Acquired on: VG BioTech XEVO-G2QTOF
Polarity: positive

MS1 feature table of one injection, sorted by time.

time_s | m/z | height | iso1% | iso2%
140 | 318.184 | 2.3e2 | - | -
140 | 445.163 | 2.2e2 | - | -
140 | 337.133 | 2.0e2 | - | -
140 | 133.060 | 1.9e2 | - | -
140 | 327.151 | 1.8e2 | - | -
140 | 348.166 | 1.6e2 | - | -
140 | 160.094 | 1.5e2 | - | -
140 | 616.201 | 1.2e2 | - | -
141 | 605.241 | 4.3e2 | - | -
141 | 646.239 | 2.8e2 | - | -
141 | 424.661 | 2.5e2 | - | -
141 | 111.045 | 2.3e2 | - | -
141 | 143.038 | 1.6e2 | - | -
141 | 166.419 | 1.2e2 | - | -
142 | 227.102 | 4.8e2 | - | -
142 | 335.183 | 2.6e2 | - | -
142 | 424.150 | 2.3e2 | - | -
142 | 426.666 | 2.1e2 | - | -
142 | 247.103 | 2.0e2 | - | -
142 | 384.187 | 1.9e2 | - | -
142 | 587.214 | 1.5e2 | - | -
142 | 635.208 | 1.4e2 | - | -
142 | 294.087 | 5.8e2 | - | -
142 | 158.001 | 4.4e2 | - | -
142 | 617.203 | 3.2e2 | - | -
142 | 808.289 | 2.9e2 | - | -
142 | 406.202 | 2.7e2 | - | -
142 | 400.154 | 2.5e2 | - | -
142 | 455.162 | 2.4e2 | - | -
142 | 632.230 | 1.6e2 | - | -
143 | 497.248 | 2.2e2 | - | -
143 | 294.116 | 2.1e2 | - | -
143 | 441.190 | 1.6e2 | - | -
143 | 98.060 | 1.4e2 | - | -
144 | 89.106 | 2.5e2 | - | -
146 | 72.081 | 2.0e2 | - | -
147 | 126.072 | 3.6e2 | - | -
147 | 278.604 | 3.4e2 | - | -
147 | 556.204 | 1.7e2 | - | -
147 | 148.058 | 1.5e2 | - | -
